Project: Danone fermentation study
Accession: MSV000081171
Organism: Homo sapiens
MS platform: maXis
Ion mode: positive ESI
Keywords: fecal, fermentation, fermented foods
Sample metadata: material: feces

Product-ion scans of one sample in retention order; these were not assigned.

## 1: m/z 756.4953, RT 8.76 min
756.494 100
754.518 34
754.013 25
337.104 21
87.044 17
229.140 5
733.486 5
704.471 5
734.009 5
200.123 4
753.554 4
753.053 3
233.177 3
753.448 3
754.849 3
81.033 3
258.161 3
99.082 3
261.110 3
445.232 3
752.576 2
186.119 2
338.121 2
734.509 2
365.135 2
175.132 2
115.073 2
753.003 2
753.680 2
598.542 2
137.109 2
752.503 2
101.095 2
753.232 2
533.324 2
117.076 2

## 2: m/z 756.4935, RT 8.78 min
756.493 100
754.518 32
754.016 31
87.044 28
337.104 13
445.232 6
733.489 6
475.299 6
753.537 5
338.108 5
733.986 4
752.488 4
316.205 4
99.080 4
145.084 4
175.135 4
589.359 3
200.116 3
117.087 3
414.302 3
233.179 3
704.470 3
81.031 3
88.047 3
365.146 3
753.839 3
186.124 3
735.490 3
754.192 3
258.171 3
487.313 2
752.562 2
754.427 2

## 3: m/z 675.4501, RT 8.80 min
365.138 100
675.453 62
337.106 44
672.974 22
365.087 14
264.184 13
673.487 12
157.124 11
175.135 9
87.045 8
115.074 8
652.444 7
117.090 7
671.954 6
366.145 5
672.189 5
591.349 5
338.083 5
99.077 5
672.479 4
338.110 4
673.076 4
672.424 4
423.262 4
402.841 4
261.182 3
673.231 3
188.108 3
293.714 3
215.140 3
373.295 3
375.243 3
653.970 3
80.916 3
191.181 3
389.888 3

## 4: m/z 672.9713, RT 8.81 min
672.969 100
669.447 75
669.943 71
670.424 42
365.138 40
670.482 40
117.090 39
670.965 31
411.270 31
87.043 29
157.119 29
485.348 25
357.275 25
313.196 24
109.103 23
177.119 22
411.378 22
195.112 22
337.103 22
267.839 21
351.891 21
519.847 21
669.699 21
433.287 20
99.073 19
652.948 19
667.126 19
235.156 19
391.248 19
389.184 18
176.124 18
653.513 18
188.102 17
350.267 17
373.248 17
671.112 17

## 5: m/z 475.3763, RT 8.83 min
475.380 100
473.357 51
191.105 21
253.045 17
473.312 17
354.336 16
155.005 13
422.231 12
123.126 10
321.255 10
365.175 10
472.368 10
473.274 10
175.150 9
148.961 9
307.059 9
337.059 9
207.027 9
247.087 8
272.052 8
365.124 8
229.123 7
337.101 7
392.309 7
115.965 6
323.090 6
125.094 6
327.117 6
427.312 6
290.017 6
393.155 5
197.111 5
251.019 5
421.234 5
431.335 5

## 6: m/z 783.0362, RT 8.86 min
783.043 100
87.045 73
175.133 46
780.556 45
781.057 34
762.511 22
99.080 21
779.523 21
337.106 19
117.090 18
159.138 15
763.027 14
365.160 13
195.147 13
203.127 13
733.490 13
81.032 13
291.212 12
101.095 11
745.470 10
233.176 10
680.464 10
464.272 10
200.120 9
281.188 9
115.075 9
407.298 9
229.138 9
635.418 9
779.606 9
780.011 9

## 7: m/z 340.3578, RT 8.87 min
340.357 100
338.107 24
163.076 5
338.344 3
102.090 2
105.033 2
337.102 2
123.117 1
338.029 1
186.189 1
248.738 1
256.168 1
81.071 1
300.315 1
338.277 1
283.237 1
86.062 1
201.206 1
125.003 1
158.152 1
251.231 1
80.948 1
114.091 1
184.165 1
324.318 1
214.216 1
291.079 1
296.196 1
156.137 1

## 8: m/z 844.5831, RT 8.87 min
844.583 100
842.607 22
842.110 18
117.091 8
841.573 6
233.169 5
175.135 5
842.055 5
365.135 4
337.105 3
842.913 3
621.412 3
841.093 3
841.887 3
679.453 2
795.531 2
737.490 2
197.112 2
349.260 2
366.137 2
505.376 2
642.921 2
840.531 2
505.325 2
186.122 2
840.578 2
320.338 2
563.373 2
842.243 2
842.342 2
176.136 2
681.457 2
840.628 2
389.786 2
563.399 2

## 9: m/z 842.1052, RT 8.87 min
842.100 100
117.089 52
839.596 50
87.045 44
175.132 34
365.141 30
621.419 28
505.329 23
389.249 22
840.143 22
563.377 21
840.300 21
785.860 19
840.605 19
447.296 19
834.093 18
115.075 17
292.224 17
176.142 17
838.635 17
786.203 16
756.510 15
737.508 15
81.029 14
583.396 14
157.125 14
244.180 14
337.103 14
837.575 14
147.119 13
159.137 12
561.375 12
215.155 12
429.279 12

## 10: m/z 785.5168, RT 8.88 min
785.516 100
783.041 41
783.543 33
87.044 21
762.522 6
763.010 5
783.876 4
203.129 4
115.075 4
175.134 4
117.090 3
782.554 3
99.080 3
781.565 3
745.239 3
258.161 2
200.123 2
337.106 2
445.234 2
781.855 2
733.494 2
206.140 2
783.664 2
157.121 2
316.203 2
81.035 2
101.069 2
371.238 2
359.203 2
417.248 2
101.096 2
229.142 2
778.537 2
433.279 1

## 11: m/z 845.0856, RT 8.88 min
845.089 100
842.112 20
842.608 20
843.114 9
117.090 7
843.578 6
99.082 4
505.336 4
841.573 4
233.175 3
331.224 3
840.902 2
365.137 2
244.170 2
679.456 2
785.863 2
175.133 2
563.385 2
389.248 2
841.255 2
101.095 2
720.499 2
302.213 2
833.609 2
195.151 2
841.639 2
87.042 2
806.536 2
841.906 2
795.551 2
447.303 1
186.119 1
273.191 1
842.285 1

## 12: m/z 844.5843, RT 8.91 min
844.583 100
842.110 19
842.610 19
117.090 4
841.592 3
175.133 3
621.416 2
679.459 2
99.079 2
563.376 2
244.168 2
447.298 2
505.344 1
389.243 1
737.509 1
302.209 1
795.551 1
291.221 1
313.198 1
564.383 1
834.075 1
841.236 1
841.515 1
841.894 1
680.467 1
215.148 1
87.046 1
101.096 1
841.095 1
840.632 1
841.139 1
445.286 1
738.497 1
834.584 1
833.611 1
233.175 1

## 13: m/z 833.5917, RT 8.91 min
175.133 100
117.090 92
244.166 49
215.144 45
233.175 39
273.185 38
302.208 37
186.125 37
447.296 34
99.080 30
505.338 30
737.509 26
679.449 24
621.420 24
291.213 24
563.379 23
101.095 21
389.253 21
302.709 21
622.424 21
81.032 19
331.229 18
795.551 17
176.138 15
159.142 15
87.044 14
680.470 14
282.193 13
234.175 13
829.634 13
831.605 12
115.074 12
652.590 12
242.187 12
328.754 12
235.156 11

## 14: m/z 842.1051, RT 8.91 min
842.106 100
117.092 26
505.335 25
563.378 23
737.503 21
679.462 20
621.420 19
833.590 19
447.295 17
175.130 16
839.640 15
795.547 14
389.255 14
244.163 12
839.593 10
840.602 10
273.190 10
81.031 10
840.147 10
99.082 9
622.427 9
215.146 8
291.219 8
331.226 8
115.075 8
680.455 7
738.500 7
503.316 6
793.526 5
487.333 5

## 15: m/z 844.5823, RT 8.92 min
844.582 100
842.607 18
842.106 16
175.132 3
505.338 3
679.462 3
117.090 2
563.374 2
331.224 2
621.416 2
841.578 2
834.100 1
215.142 1
841.096 1
233.175 1
447.294 1
737.499 1
389.257 1
841.907 1
833.611 1
273.187 1
302.204 1
99.080 1
795.539 1
87.045 1
738.494 1
796.547 1
313.196 1
680.462 1
564.383 1
506.335 1
186.123 1
834.594 1
244.162 1
101.096 1
622.419 1

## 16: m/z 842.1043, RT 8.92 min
842.104 100
117.091 32
505.337 26
447.297 25
621.419 24
737.497 23
679.455 22
563.375 18
795.551 18
175.131 16
389.249 16
839.636 15
99.080 15
840.131 13
101.096 12
834.093 12
331.214 12
796.549 11
215.148 11
738.501 10
302.211 10
622.415 9
619.394 9
680.467 9
273.183 8
313.198 8
115.074 8
833.579 8
677.450 6
840.575 6

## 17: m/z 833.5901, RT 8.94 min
117.091 100
175.133 65
244.165 60
186.123 56
215.143 53
273.186 48
101.095 40
233.173 35
115.074 35
563.377 33
302.207 32
505.338 32
99.080 30
621.418 29
157.121 24
331.227 24
447.300 23
679.456 23
389.255 22
737.503 20
302.709 17
795.548 16
360.246 16
159.136 15
270.709 14
418.294 13
291.217 13
833.593 12
81.031 12
680.457 11
299.732 11
622.420 11
561.357 10
830.565 9
234.178 9
619.394 9

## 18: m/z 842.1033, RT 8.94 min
842.104 100
505.335 28
563.379 24
117.091 21
389.251 20
679.466 19
737.501 19
839.626 18
175.131 18
621.415 16
447.293 16
795.540 15
840.138 12
233.175 11
680.466 10
99.080 9
186.123 9
738.514 7
833.582 7
331.228 7
834.078 7
115.075 7
839.572 7
244.164 6
564.381 6
796.549 6
157.102 5
506.339 5
331.724 5
390.252 5
677.447 5
215.146 5
622.426 5
561.358 5

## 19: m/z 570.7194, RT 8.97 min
570.718 100
567.576 9
311.314 6
283.281 5
267.180 5
371.244 4
117.091 4
389.253 4
310.311 4
312.310 4
175.133 4
447.292 3
140.069 3
186.122 3
115.073 3
503.326 3
284.286 3
409.264 3
568.571 3
247.830 3
568.414 3
282.295 3
215.139 2
380.239 2
305.864 2
313.202 2
273.187 2
495.819 2
233.178 2
563.377 2

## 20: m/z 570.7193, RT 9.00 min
570.720 100
567.567 28
311.317 18
283.285 16
312.317 15
284.287 14
568.581 12
310.312 12
282.286 9
186.122 7
281.296 6
273.184 5
233.176 5
309.331 5
328.334 5
447.278 5
244.163 4
487.332 4
315.165 4
567.464 4
445.277 4
133.089 4
306.219 4
87.049 4
467.308 3
389.259 3
157.102 3
300.301 3
337.091 3
568.413 3

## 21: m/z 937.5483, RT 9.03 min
937.549 100
935.537 53
807.413 11
881.489 10
751.360 7
767.417 6
935.453 5
805.382 5
251.126 5
765.585 5
935.619 5
395.022 5
933.664 5
766.570 4
337.103 4
825.418 4
934.671 4
175.127 3
808.422 3
879.472 3
478.311 3
471.099 3
864.744 3
752.342 3
480.255 3
633.297 3
895.565 3
473.311 2
101.075 2
176.147 2
587.539 2
835.474 2
873.112 2
229.128 2

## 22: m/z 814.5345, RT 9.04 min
814.536 100
812.564 45
812.059 41
87.044 18
791.534 7
233.175 5
792.033 5
203.125 5
258.165 4
117.090 4
229.145 4
200.123 4
99.082 3
101.097 3
115.075 3
287.184 3
811.103 2
337.107 2
365.144 2
157.124 2
81.031 2
811.624 2
810.608 2
302.203 2
792.532 2
793.049 2
810.530 2
531.304 2
244.167 2
457.282 2
811.566 2
175.130 1
649.410 1
811.054 1
533.334 1

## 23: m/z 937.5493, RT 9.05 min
937.551 100
935.534 31
807.406 8
881.478 5
751.351 5
251.123 4
882.488 3
808.441 3
752.350 3
934.660 2
337.101 2
765.561 2
780.434 2
935.692 2
695.292 2
880.614 2
707.349 2
879.616 2
825.428 2
935.323 2
414.038 2
482.785 2
621.206 2
878.604 2
470.108 2
619.201 2
883.242 2
622.223 2
353.239 2
365.128 2
933.641 2
883.193 1
749.332 1
270.193 1
315.294 1
620.438 1

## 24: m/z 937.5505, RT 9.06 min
937.551 100
935.534 23
807.410 8
751.355 7
251.127 5
881.467 5
882.483 5
395.023 3
883.586 3
705.345 3
765.568 3
337.104 2
377.194 2
826.424 2
883.261 2
349.030 2
935.653 2
396.031 2
808.424 2
413.029 2
935.705 2
723.390 2
883.483 2
725.370 2
414.036 1
712.356 1
752.356 1
825.402 1
321.015 1
882.930 1
397.027 1
933.672 1
734.419 1
620.178 1
677.296 1
780.430 1

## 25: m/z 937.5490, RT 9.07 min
937.550 100
935.532 20
881.489 6
807.409 4
751.349 4
808.415 4
337.106 4
779.426 4
251.126 3
933.670 3
649.281 3
882.510 2
752.344 2
826.446 2
880.943 2
695.287 2
825.412 2
883.255 2
621.201 2
883.604 2
677.275 2
705.336 2
935.181 1
935.462 1
633.288 1
175.141 1
842.491 1
935.719 1
233.172 1
491.267 1
595.440 1
723.361 1
879.463 1
679.389 1
765.576 1
880.271 1

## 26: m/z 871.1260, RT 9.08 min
871.131 100
117.091 52
868.571 26
175.131 25
679.465 24
868.233 22
853.582 21
868.904 20
447.287 19
505.342 19
389.256 17
796.531 17
867.591 16
868.651 15
795.542 15
737.513 15
302.210 15
563.385 14
867.556 14
81.030 12
866.604 12
313.197 11
621.417 10
115.077 10
869.141 10
149.091 9
418.290 9
869.520 9
622.385 9
476.349 9
677.458 9
869.048 9
869.588 9
496.325 8
561.354 8
860.127 8

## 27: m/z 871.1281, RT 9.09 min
871.127 100
117.090 32
621.419 22
868.581 21
505.336 21
868.237 20
244.166 17
447.298 17
869.158 17
389.255 15
563.372 14
868.919 14
679.462 13
795.545 13
737.493 13
175.130 13
699.498 12
233.175 12
853.585 11
700.506 11
291.213 10
619.396 10
869.252 10
81.030 9
302.209 9
680.475 9
331.226 9
101.097 9
863.098 9
186.123 9
867.265 8
796.541 8
867.562 8
867.612 8
157.103 7
313.200 7

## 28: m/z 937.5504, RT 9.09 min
937.550 100
935.537 11
751.348 7
807.414 5
881.487 4
780.424 3
882.493 3
883.572 3
765.564 3
396.028 3
779.428 3
934.235 3
808.428 2
101.069 2
705.341 2
601.448 2
678.281 2
723.345 2
882.925 2
175.137 2
695.285 2
883.914 2
413.030 2
735.420 2
265.143 2
842.484 2
935.703 2
251.126 2
395.035 2
307.258 2
677.288 2
157.125 2
349.006 2
825.427 2
880.274 2
414.043 2

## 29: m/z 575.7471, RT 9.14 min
117.091 100
108.086 47
195.149 30
233.176 30
186.124 29
175.134 25
137.108 23
115.077 22
101.097 21
87.043 21
573.354 18
99.082 18
389.247 18
337.106 17
215.144 16
81.031 15
291.192 15
101.072 13
505.332 13
204.154 11
224.172 11
273.186 11
563.384 11
573.451 11
447.293 11
313.196 10
157.129 10
244.164 10
291.218 9
369.251 9
302.723 8
390.247 8
195.794 8
157.104 8
166.132 7
371.246 7

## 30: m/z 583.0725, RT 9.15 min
389.248 100
117.090 100
247.831 94
186.124 85
175.131 78
447.291 75
215.143 74
273.182 71
81.031 64
248.164 57
380.246 55
438.285 52
99.081 49
108.083 47
302.213 41
496.321 40
563.377 40
438.790 39
467.309 39
267.179 33
234.182 32
371.239 32
505.331 32
351.227 31
409.270 30
233.178 30
244.164 30
554.375 30
409.784 29
101.097 26
331.236 26
448.294 26
228.810 26
580.382 25
458.309 24
408.262 24

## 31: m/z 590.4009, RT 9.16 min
590.401 100
587.550 34
588.546 17
310.313 9
215.146 7
389.250 6
447.292 6
81.031 5
505.336 4
175.135 4
247.831 3
409.264 3
305.176 3
157.103 3
563.376 3
467.310 3
235.162 2
248.162 2
115.077 2
429.286 2
496.837 2
267.194 2
286.859 2
302.204 2
588.454 2
117.093 2
305.876 2
439.288 2
306.205 2
496.322 2
545.372 2
564.385 2
588.395 2

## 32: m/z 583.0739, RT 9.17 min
447.290 100
117.092 97
186.124 71
409.267 69
302.207 64
81.031 63
247.832 59
175.133 53
244.167 52
215.145 48
438.287 43
389.245 41
273.184 38
233.175 36
505.329 36
563.385 36
331.213 35
467.811 33
108.088 30
157.102 30
496.339 29
387.248 28
371.240 27
267.179 26
380.248 25
157.126 25
115.074 24
255.162 24
467.312 24
159.140 24
379.251 23
372.241 23
561.357 22
87.042 21
291.215 21
310.313 21

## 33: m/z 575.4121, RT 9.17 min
117.090 100
575.414 91
108.086 85
175.132 85
215.151 73
233.176 65
137.105 54
99.081 44
389.256 44
186.123 38
505.340 37
291.217 35
447.296 31
87.042 29
81.031 28
337.108 27
166.128 27
195.152 26
157.120 26
572.520 25
224.168 25
176.793 24
206.143 23
573.453 23
115.078 22
331.234 22
573.425 20
157.107 19
573.527 18
261.111 17
573.360 17
506.346 16
289.176 15
159.143 15
262.205 15
101.071 14

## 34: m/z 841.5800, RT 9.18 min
841.582 100
87.044 80
839.560 46
839.237 45
838.600 31
821.052 24
839.093 24
820.548 22
837.575 22
839.896 21
838.885 21
839.609 21
203.134 17
821.563 12
117.090 12
99.083 12
337.099 11
88.049 10
838.066 10
475.293 9
525.360 9
765.489 8
515.328 8
115.077 8
415.238 8
649.415 7
166.127 7
791.533 7
795.538 7
837.895 7
417.241 7
157.125 7
838.227 6
798.037 6
777.552 6

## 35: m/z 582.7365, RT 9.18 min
81.032 100
505.337 97
273.185 93
175.135 80
447.295 80
117.091 76
247.830 54
244.166 51
215.148 50
409.263 49
496.331 49
563.380 49
233.172 49
389.252 48
467.308 45
267.177 45
99.080 39
157.095 39
299.162 39
380.248 37
302.207 37
282.279 35
186.125 32
448.297 32
580.387 32
371.245 31
408.263 31
248.170 29
313.201 28
574.380 27
215.098 26
503.310 26
331.228 25
438.290 25
157.125 24
579.544 24

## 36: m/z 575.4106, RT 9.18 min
108.085 100
117.090 80
137.106 70
175.134 61
157.120 49
233.175 49
99.080 48
215.149 46
81.030 44
195.149 39
573.427 38
573.361 33
447.296 32
261.110 31
87.044 29
176.792 28
282.281 27
506.332 26
195.805 24
554.517 23
575.415 22
115.075 21
244.165 21
337.109 21
365.134 21
101.095 20
166.128 19
97.066 18
177.121 18
572.518 17
279.235 17
296.264 17
427.792 16
555.510 16
536.490 15
563.373 15

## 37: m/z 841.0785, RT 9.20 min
841.083 100
87.044 92
821.050 41
839.224 31
838.894 26
175.134 26
839.114 25
820.559 23
838.610 21
838.243 21
838.582 20
203.126 19
117.090 19
115.074 19
200.121 18
837.586 18
81.031 13
837.074 12
591.376 11
792.034 11
337.108 11
837.905 11
527.411 10
821.541 10
157.121 10
365.129 10
680.462 10
258.167 10
291.224 10
255.159 9
837.248 9
313.195 9

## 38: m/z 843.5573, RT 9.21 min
843.562 100
841.579 32
841.081 29
87.044 18
820.554 7
821.061 7
839.569 6
841.227 4
839.232 4
839.900 4
417.248 4
821.567 3
117.092 3
203.125 3
841.914 3
840.913 3
316.204 3
175.132 2
244.166 2
840.292 2
229.140 2
233.176 2
341.193 2
840.599 2
792.546 2
841.471 2
157.120 2
515.327 2
756.507 2
99.079 2
115.072 2
258.792 2
475.289 2
621.413 2
287.182 1
792.029 1

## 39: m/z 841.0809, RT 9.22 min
841.077 100
87.044 58
839.577 48
839.224 38
838.888 33
821.049 31
838.615 30
837.565 29
820.554 26
839.110 23
203.127 19
821.557 17
99.079 15
233.176 14
81.032 14
837.916 14
117.091 12
765.492 12
527.406 10
115.073 10
838.248 9
101.095 9
145.083 9
791.528 9
573.371 8
417.256 8
837.244 8
838.696 8
838.995 8
838.512 8
365.134 8
429.278 8
337.101 8
108.085 7
261.166 7
341.193 7

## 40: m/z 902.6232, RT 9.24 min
902.627 100
900.144 20
899.675 19
900.651 17
175.133 12
87.043 7
899.624 6
679.470 5
898.265 5
587.545 5
101.098 4
291.217 4
900.820 4
899.281 4
899.424 4
389.245 4
157.127 4
151.113 3
233.177 3
897.918 3
900.295 3
588.544 3
795.542 3
851.561 3
900.943 3
898.682 3
874.597 3
899.861 3
331.714 3
899.241 3
292.221 3
899.166 3
117.091 3
370.981 3
446.267 3
587.453 3
